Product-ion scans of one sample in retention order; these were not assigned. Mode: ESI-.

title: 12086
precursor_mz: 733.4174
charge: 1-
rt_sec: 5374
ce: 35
m_z: [453.5507,479.7807,497.3098,509.2296,515.1970,595.2607,605.2978,621.2553,643.0364,649.2834,689.6397,715.3766]
rel: [3,4,18,3,6,3,5,5,4,4,17,100]

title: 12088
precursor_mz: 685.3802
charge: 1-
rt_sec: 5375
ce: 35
m_z: [249.1327,253.2785,261.1671,278.7460,406.4207,407.3174,423.2426,424.3907,447.3314,485.2542,625.6096,639.0847,643.2259,649.3143,667.3843]
rel: [34,4,3,6,11,6,16,29,3,8,5,100,4,4,6]

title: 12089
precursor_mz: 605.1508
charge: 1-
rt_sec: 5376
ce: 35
m_z: [269.0441,311.0276,443.2195,472.6884,473.2968,545.1928,563.1790,587.0950]
rel: [100,5,4,4,29,29,66,4]

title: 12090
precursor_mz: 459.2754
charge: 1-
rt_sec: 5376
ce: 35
m_z: [144.9576,145.9892,164.1840,204.8672,314.3777,414.2453,415.2159,415.8188,441.7050,442.6788,443.5179,444.4117,445.4913]
rel: [100,59,4,5,7,3,7,4,12,12,12,6,32]

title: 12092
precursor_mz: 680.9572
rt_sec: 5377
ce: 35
m_z: [274.9980,277.2189,281.0801,311.2437,318.9817,330.9986,381.0131,405.1759,431.2679,449.1447,475.3857,481.0284,482.8049,512.9255,519.2387,532.5041,543.3580,593.6146,606.8414,615.0865,620.3325,635.0091,636.2741,637.2845,641.4605,651.4788,662.3246,663.3776]
rel: [30,24,44,13,29,26,55,64,51,100,19,22,16,13,58,14,19,15,29,18,18,14,92,66,19,21,57,13]

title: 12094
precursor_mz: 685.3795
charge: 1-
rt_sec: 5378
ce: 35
m_z: [249.2490,255.2584,278.1889,279.3409,280.2601,313.2476,389.3919,405.3015,406.3132,407.2692,423.2561,424.2559,425.3173,447.3494,485.0103,577.5399,601.0124,621.5573,639.0831,649.3701,666.5366,667.4799,669.5633]
rel: [36,9,7,51,3,4,5,10,26,10,61,48,7,4,5,4,10,6,100,6,10,12,7]

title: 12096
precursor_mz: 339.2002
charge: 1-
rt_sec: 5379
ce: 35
m_z: [169.9824,183.0146,184.1255,196.9175,212.0118,224.9774,239.0185,253.1270,267.1502,279.1402,281.3138,295.3270,297.2716,321.2511]
rel: [6,100,11,5,5,4,5,5,3,9,4,15,14,36]

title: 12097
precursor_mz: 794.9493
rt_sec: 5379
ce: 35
m_z: [730.9946,748.4023,767.6564]
rel: [100,16,3]

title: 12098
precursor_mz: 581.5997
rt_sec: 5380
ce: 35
m_z: [281.0647,331.0521,339.3536,347.3425,381.0253,411.4941,431.1498,465.5037,475.3294,519.2912,521.6230,535.4127,537.3927,545.2693,563.3383,564.0182]
rel: [13,10,4,3,8,5,3,5,4,4,3,6,5,6,100,11]

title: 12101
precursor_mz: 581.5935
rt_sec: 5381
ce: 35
m_z: [209.1342,269.1015,281.0163,313.2804,331.1111,332.0845,357.3845,381.0217,381.9149,457.4349,461.3425,479.3286,493.5574,496.7021,497.3774,501.2714,505.6807,519.4201,520.8801,535.3619,537.5540,538.5246,545.4852,553.6332,554.4545,561.2154,563.3286,564.4418]
rel: [6,6,21,6,12,3,5,7,5,6,4,4,9,4,18,5,5,13,4,16,17,7,3,4,5,4,100,9]

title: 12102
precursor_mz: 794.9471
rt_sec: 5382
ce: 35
m_z: [283.2942,710.0977,731.0387,748.4532,763.3004,775.1832,776.2137]
rel: [3,3,100,11,4,4,6]

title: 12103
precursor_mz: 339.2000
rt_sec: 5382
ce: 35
m_z: [182.9589,184.0878,197.1243,212.0773,239.0867,275.2112,277.2387,295.2491,297.2145,321.2962,323.2812]
rel: [100,11,6,6,3,10,4,23,7,39,3]

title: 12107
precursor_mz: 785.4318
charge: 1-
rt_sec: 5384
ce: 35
m_z: [239.2346,283.9882,285.2189,411.2631,440.1963,442.3132,454.2466,455.1606,609.4376,655.0366,689.0198,704.9804,707.3724,709.6163,711.5850,716.7914,727.7698,735.2956,739.4724,741.4448,767.5509]
rel: [7,4,5,7,4,6,25,9,6,3,9,4,100,5,15,12,4,3,14,14,24]

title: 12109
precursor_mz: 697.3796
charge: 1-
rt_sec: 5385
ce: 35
m_z: [241.2335,251.1698,267.3336,331.1247,353.3685,389.3546,396.2097,418.9760,455.3130,463.5056,532.9911,539.4443,593.7953,600.9369,608.3416,609.6617,613.3422,623.2498,633.0598,650.7100,651.3156,659.0331,679.1506,679.7761,681.5476]
rel: [4,7,4,4,5,4,5,4,5,6,8,3,4,5,3,8,3,9,4,5,100,4,40,6,8]

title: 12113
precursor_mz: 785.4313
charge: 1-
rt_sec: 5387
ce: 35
m_z: [234.7994,283.0776,312.9301,429.4489,454.2911,455.2754,475.1554,485.3044,507.3879,513.7646,553.3123,591.0322,603.2402,609.1180,627.6215,637.2994,661.2752,677.4166,707.4460,725.2989,737.4819,739.1758,742.4351,748.9957,749.7426,757.5104,766.2457,767.4044]
rel: [7,9,7,9,52,7,7,9,8,6,5,8,12,9,5,8,7,11,100,14,8,25,12,23,15,5,21,30]

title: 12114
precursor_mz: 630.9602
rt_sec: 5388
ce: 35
m_z: [199.1347,255.0560,279.1802,281.1329,319.1724,331.0886,340.6913,381.0672,387.0551,427.0233,431.0590,447.3563,448.4661,456.9537,458.7366,499.2772,533.5477,545.2715,556.1496,563.3266,566.9667,569.2383,571.2984,585.3132,602.4195,612.2964,612.9920,614.5276]
rel: [33,8,12,76,18,55,10,100,12,8,44,14,17,8,9,13,12,8,17,64,35,19,23,41,15,35,25,13]

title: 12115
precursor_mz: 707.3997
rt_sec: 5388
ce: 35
m_z: [221.1253,249.1415,253.1896,277.3014,301.3607,409.3985,423.4219,457.1976,475.2972,527.8763,591.4478,645.8829,647.6849,649.5943,653.2515,655.6820,661.0073,663.2820,671.1219,673.6974,678.5789,688.5729,689.4075]
rel: [20,8,3,9,4,6,3,36,100,5,5,4,8,4,4,6,14,9,8,4,4,11,32]

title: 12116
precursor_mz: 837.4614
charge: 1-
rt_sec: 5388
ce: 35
m_z: [291.1054,293.1586,343.2087,357.2684,443.0095,456.1515,502.0583,506.3566,557.2043,559.4483,561.4432,687.9857,695.9170,701.6620,707.1632,733.4813,739.3884,751.6373,777.1411,779.5716,787.4828,791.3934,805.2985,809.2142,816.9597,818.5567,819.1987,820.3275]
rel: [19,25,23,28,17,16,24,19,27,16,22,52,45,27,28,20,26,19,100,18,34,95,94,39,31,89,38,25]

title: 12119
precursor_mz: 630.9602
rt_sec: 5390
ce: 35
m_z: [199.2041,219.0324,243.1225,269.0407,279.1133,280.7342,319.1132,331.0880,368.9058,379.1105,381.0534,399.2913,431.1290,447.3839,481.1359,508.7254,533.2498,535.6473,563.1559,569.3483,570.6163,583.8649,584.8445,587.3312,597.3149,610.9671,612.5580,613.4395]
rel: [20,8,10,19,27,100,16,63,13,10,73,8,41,8,13,7,15,7,33,20,12,17,10,17,13,10,21,9]

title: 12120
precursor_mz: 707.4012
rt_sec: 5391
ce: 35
m_z: [221.2143,239.0090,255.2356,277.2109,279.3315,313.2311,376.9668,382.7784,427.5015,453.3786,457.1789,471.2607,475.2484,545.5546,549.8887,573.5760,581.6201,591.5891,621.4630,644.0500,645.0070,647.4545,649.5300,662.9638,664.5335,672.8919,689.6612]
rel: [27,14,8,7,27,5,4,8,6,19,63,6,100,5,3,4,6,8,4,4,5,14,10,19,7,4,19]

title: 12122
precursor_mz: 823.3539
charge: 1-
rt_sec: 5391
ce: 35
m_z: [269.0305,545.1446,563.1932,567.3976,585.4506,691.3907,762.6010,804.6223,805.4173]
rel: [100,13,34,4,7,44,3,3,4]

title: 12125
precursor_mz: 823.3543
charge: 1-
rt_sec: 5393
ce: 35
m_z: [269.1718,311.1792,397.1434,431.1427,443.2165,545.2180,563.2564,567.1501,585.3369,673.4442,691.3000,762.1283]
rel: [100,4,3,4,7,28,35,7,10,3,42,3]

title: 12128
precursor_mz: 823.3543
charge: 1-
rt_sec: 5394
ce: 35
m_z: [269.0223,270.1594,311.2170,442.9515,494.2708,545.3719,546.2355,563.3776,564.3149,567.1691,585.1777,617.3690,661.6747,674.3466,678.5500,691.7980,692.5213,720.4902,733.5554,763.1917,764.2320,787.7958,788.5435,805.3755,806.2208,806.8454]
rel: [100,52,6,8,6,16,16,35,29,11,28,5,3,8,5,29,45,5,3,5,56,3,6,4,6,5]

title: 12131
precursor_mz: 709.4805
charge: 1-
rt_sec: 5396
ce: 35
m_z: [279.2776,280.3382,447.2823]
rel: [100,24,12]

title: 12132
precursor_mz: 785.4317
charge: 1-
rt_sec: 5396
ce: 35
m_z: [249.1348,279.1330,309.0977,384.0320,410.4295,429.3972,430.4836,454.3530,456.3341,457.4008,458.2178,518.3061,521.2502,539.9131,567.7170,598.4822,655.8624,682.0399,708.3558,710.3211,723.1769,724.0530,739.9399,741.7787,742.6158,750.4185,768.2746,770.4996]
rel: [8,6,8,11,7,10,11,15,100,12,11,11,13,7,7,9,20,14,94,7,9,8,11,17,10,16,9,13]

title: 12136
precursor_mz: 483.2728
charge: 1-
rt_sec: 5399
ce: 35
m_z: [152.9837,255.2444,349.2601,391.2914,465.3306]
rel: [5,100,3,4,8]

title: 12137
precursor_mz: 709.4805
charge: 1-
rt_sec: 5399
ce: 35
m_z: [279.2777,280.2439,447.2444,448.2924]
rel: [100,34,9,5]

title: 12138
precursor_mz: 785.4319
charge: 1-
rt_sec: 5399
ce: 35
m_z: [286.1684,299.0280,370.1209,455.4489,456.2467,457.2676,524.3262,526.9092,530.6437,532.6183,556.4629,558.9183,589.3537,674.3951,683.6450,690.4553,707.8513,722.6949,723.6567,726.5406,728.5344,738.9496,740.6505,742.4317,748.4551,750.4520,767.4081,768.8842]
rel: [9,9,7,21,100,10,10,11,8,6,27,7,6,7,5,5,15,8,5,14,6,6,10,6,6,7,9,6]

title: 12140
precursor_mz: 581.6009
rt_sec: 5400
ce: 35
m_z: [169.0334,198.9172,239.0950,281.1169,318.9399,331.1401,381.0931,395.4356,431.1512,433.2972,434.4962,435.4702,465.2902,486.0782,492.2135,505.6801,507.5402,519.5662,523.4282,535.2244,537.4520,539.3874,541.2542,545.4772,549.1391,551.3862,563.4542,566.4675]
rel: [9,10,18,39,16,86,20,12,18,15,24,21,14,8,11,9,13,11,13,27,43,11,13,26,13,26,100,11]

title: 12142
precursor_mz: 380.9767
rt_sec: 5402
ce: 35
m_z: [118.9588,145.1733,156.9266,168.9929,181.1840,198.8206,230.9673,235.1922,243.0309,249.1699,267.1740,279.1346,293.2123,295.3187,301.3224,310.1576,318.1131,319.3276,322.1952,323.1911,333.0865,337.2826,351.3149,353.2425,361.2170,363.3854,364.0335,365.4269]
rel: [12,9,8,48,7,9,20,9,7,49,5,8,5,100,4,6,5,15,7,27,16,93,5,12,9,86,12,8]

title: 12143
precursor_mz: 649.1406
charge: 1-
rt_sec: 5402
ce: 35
m_z: [437.4595,479.2634,501.2382,548.7040,563.4419,564.7920,580.8936,588.0745,589.2194,603.0569,605.1185,607.2230,631.5493]
rel: [4,3,3,5,5,6,3,4,3,6,100,5,21]

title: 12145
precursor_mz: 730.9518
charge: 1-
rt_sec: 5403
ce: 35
m_z: [241.1463,259.1906,269.1668,281.0361,316.3008,331.0974,366.1913,381.1101,419.0249,448.3889,469.2206,476.2600,480.7227,483.4141,507.1232,530.5701,576.6732,580.8128,620.6102,633.3928,652.0128,666.4870,669.5997,686.6086,688.2368,711.6865,712.5153,713.5502]
rel: [14,23,52,62,16,94,15,100,34,44,20,32,27,16,21,12,15,12,17,14,24,60,21,12,21,24,27,36]

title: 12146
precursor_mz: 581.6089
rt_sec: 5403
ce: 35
m_z: [269.1073,281.0937,319.1238,322.3187,331.0653,353.1135,367.1756,380.9881,387.1966,435.1973,441.2604,477.4250,483.2430,493.2755,509.5333,521.5295,522.8879,535.1334,537.2774,538.5552,540.4130,545.3124,547.4118,551.5150,563.2723,564.0663,564.7708,565.3957]
rel: [31,31,9,10,56,10,10,39,10,21,8,8,24,21,11,22,10,49,45,30,15,16,24,11,100,42,11,13]

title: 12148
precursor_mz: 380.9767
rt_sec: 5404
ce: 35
m_z: [118.9829,169.0418,231.1903,239.2437,249.1361,253.7822,265.0406,271.1394,281.2156,293.2023,295.3271,305.2242,311.3535,318.2056,319.3285,320.1850,321.1565,323.1897,333.3056,334.1627,336.2888,337.2687,338.2350,345.3949,352.2000,353.4006,361.2057,362.9839]
rel: [12,12,18,4,10,4,4,6,15,8,100,5,5,5,18,5,5,5,15,8,17,100,5,17,5,4,5,55]

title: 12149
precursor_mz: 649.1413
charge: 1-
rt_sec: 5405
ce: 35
m_z: [373.1742,391.3295,441.3037,561.1612,562.6646,565.1308,575.7411,581.3105,587.4176,590.5365,594.5143,596.4278,603.6084,605.1850,606.0821,607.5540,609.0428,617.3766,623.6944,630.4380,631.5207]
rel: [7,4,6,5,4,4,4,4,6,7,4,3,13,100,5,5,3,4,4,6,11]

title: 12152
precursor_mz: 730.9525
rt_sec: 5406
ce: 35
m_z: [268.8730,279.3166,281.1204,315.3718,319.0146,331.1606,347.3535,381.3213,445.1095,454.3186,480.5474,530.7930,581.3682,602.5231,605.2802,611.3677,652.3722,666.2070,666.9797,676.6111,683.9092,684.6279,686.9243,695.0259,710.0262,710.9473,712.1094,713.3833]
rel: [40,15,69,17,24,27,15,45,19,20,100,32,23,24,15,14,16,40,28,23,49,20,70,35,18,32,68,84]

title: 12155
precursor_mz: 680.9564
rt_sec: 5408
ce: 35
m_z: [219.0321,253.1465,281.0232,303.9205,349.6744,380.9734,382.7863,405.2443,407.7227,419.0735,430.9966,449.4062,474.3436,481.1770,539.6669,552.2440,576.4541,577.1319,579.6287,597.2580,619.3401,636.0160,636.9771,644.1475,645.5617,653.3570,662.3488,663.4382]
rel: [34,29,35,14,25,26,25,50,18,24,82,46,15,16,19,15,37,15,29,17,19,100,20,15,29,30,26,52]

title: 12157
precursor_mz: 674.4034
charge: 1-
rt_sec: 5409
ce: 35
m_z: [215.1749,279.1744,369.6949,394.0467,440.2212,475.7939,476.4539,509.7802,532.0984,606.0812,611.5015,612.4737,615.5776,627.9800,630.5665,653.7886,654.8517,655.5131,656.8320]
rel: [94,100,3,6,7,5,37,4,7,8,4,3,4,3,4,5,9,4,10]

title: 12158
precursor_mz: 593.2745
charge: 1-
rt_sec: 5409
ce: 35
m_z: [223.0241,241.1134,243.1639,277.2593,284.0935,285.2108,299.1324,315.1116,327.1441,333.0848,391.2358,431.3298,439.2714,461.3044,465.4431,493.0568,504.7499,505.4778,514.9310,529.1995,531.6040,535.5438,547.3553,549.4001,557.5433,561.0205,575.3302,577.4349]
rel: [7,24,3,11,19,5,100,61,4,6,7,4,3,8,7,3,6,3,5,4,14,4,16,28,9,6,51,7]

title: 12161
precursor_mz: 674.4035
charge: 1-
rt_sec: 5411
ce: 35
m_z: [215.0686,279.2910,394.3094,476.2375,582.0873,630.1630,654.4803,656.0759]
rel: [57,100,5,36,3,4,11,3]

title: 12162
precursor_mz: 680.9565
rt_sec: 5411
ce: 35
m_z: [230.7568,249.1304,269.0532,280.9118,331.1728,335.1903,369.1441,383.2261,405.3558,407.4015,418.8781,431.1741,449.4698,463.4880,480.9438,549.9009,612.0956,619.1567,623.3891,636.3542,637.2106,637.8844,642.0584,645.4464,649.3464,661.6503,662.5374,663.3500]
rel: [26,46,19,48,55,24,33,31,21,50,27,82,51,19,24,29,55,19,25,100,23,21,29,20,18,44,18,65]

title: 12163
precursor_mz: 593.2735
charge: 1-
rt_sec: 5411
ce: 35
m_z: [201.2218,223.1188,241.0469,277.1697,299.1572,301.1414,315.1166,333.1260,339.0703,353.0532,383.3118,393.1370,405.0802,447.4615,460.6790,473.1184,487.7920,521.1879,525.0855,531.7825,533.2238,534.9690,546.3356,548.4069,549.2512,561.3955,575.5532,577.5934]
rel: [6,16,43,11,96,6,100,15,6,16,15,5,5,4,6,10,7,5,4,8,13,20,5,9,28,7,38,12]

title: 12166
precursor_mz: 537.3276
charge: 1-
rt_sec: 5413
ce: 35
m_z: [253.2582,255.2979,451.2820,475.4350,477.3965,491.0739,491.7157,493.3964,509.5772,517.1301,519.5079,521.4791]
rel: [7,44,4,14,5,100,5,6,5,7,16,6]

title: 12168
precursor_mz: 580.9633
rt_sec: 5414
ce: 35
m_z: [269.2290,281.0143,318.9792,320.7999,331.0972,339.3594,341.3317,380.8779,383.4591,396.0105,396.9483,413.3167,434.3864,478.5563,479.5331,493.1308,496.8877,502.0486,518.6594,521.5948,522.8314,535.7715,536.5135,537.3025,544.4586,545.3360,562.3738,563.3513]
rel: [9,39,7,7,64,16,12,16,8,9,8,10,37,9,18,10,14,8,28,55,11,22,13,32,8,16,46,100]

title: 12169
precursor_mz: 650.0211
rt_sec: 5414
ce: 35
m_z: [215.2455,269.0104,333.3164,338.1757,395.0269,463.3794,472.1108,481.6868,490.3102,524.9832,533.4796,551.2872,561.7459,564.1279,569.3513,586.4886,588.1071,589.3937,591.2724,593.0016,595.3492,605.1840,606.2444,612.8748,614.2357,617.7102,631.7314,632.5372]
rel: [10,8,8,10,10,18,8,20,21,10,29,8,7,13,34,7,32,34,33,14,11,65,100,19,40,11,78,21]

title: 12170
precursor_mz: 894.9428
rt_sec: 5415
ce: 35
m_z: [612.8168,760.5346,770.2887,830.8727,851.0938,875.0644,876.7479]
rel: [4,4,3,100,16,5,3]

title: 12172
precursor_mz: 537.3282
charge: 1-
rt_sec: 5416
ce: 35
m_z: [253.1309,469.2650,475.5131,491.0892,519.0517,519.7191,521.2958]
rel: [6,4,6,100,5,10,7]

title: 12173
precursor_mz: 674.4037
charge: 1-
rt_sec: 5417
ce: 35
m_z: [215.1138,216.1494,279.2436,280.2973,290.1848,343.2056,393.0411,417.4762,467.2827,475.3176,476.5756,477.3274,483.3334,591.2350,607.1373,611.2755,615.5180,629.4842,630.7549,635.2867,641.1293,654.9164,657.4464]
rel: [90,13,100,49,4,3,3,5,4,6,29,35,4,6,5,3,4,3,5,4,5,25,11]

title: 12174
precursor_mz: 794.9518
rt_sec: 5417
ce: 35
m_z: [710.8005,730.9546,748.4433,750.7911,776.5853]
rel: [3,100,16,3,4]

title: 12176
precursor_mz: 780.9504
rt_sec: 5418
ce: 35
m_z: [219.1595,268.9925,281.0139,318.7180,324.9584,369.1913,381.2289,431.0819,451.3452,554.2206,580.8730,610.1635,630.9109,635.4882,660.8961,690.6422,698.2048,709.7293,717.0797,723.1741,734.1890,737.2021,738.1659,740.8674,753.6194,758.1970,762.6863,763.5377]
rel: [16,64,33,30,24,17,14,22,17,20,24,16,21,15,15,21,27,19,32,31,25,27,24,28,75,65,100,47]

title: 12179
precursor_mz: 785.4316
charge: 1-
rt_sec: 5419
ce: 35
m_z: [285.1689,299.2701,327.2250,427.3366,437.4892,454.2911,455.2529,457.4045,463.5531,483.3698,514.4443,582.5394,608.9485,610.1719,615.7531,617.0330,681.2040,693.4028,700.8835,701.7845,707.4343,711.7365,739.0530,740.9833,747.5180,748.5074,749.2442,767.2637]
rel: [9,14,9,7,6,12,20,7,4,10,4,4,10,11,4,6,6,6,6,9,100,11,24,18,6,12,12,9]

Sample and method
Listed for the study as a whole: Petroselinum crispum, blank sample
Mass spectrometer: LTQ-FT (Thermo Fisher Scientific)
This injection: tissue: shoot; organism: Petroselinum crispum; cultivar: Paramount; treatment: greenhouse grown
Title: LC-MS analysis of parsley
Accession: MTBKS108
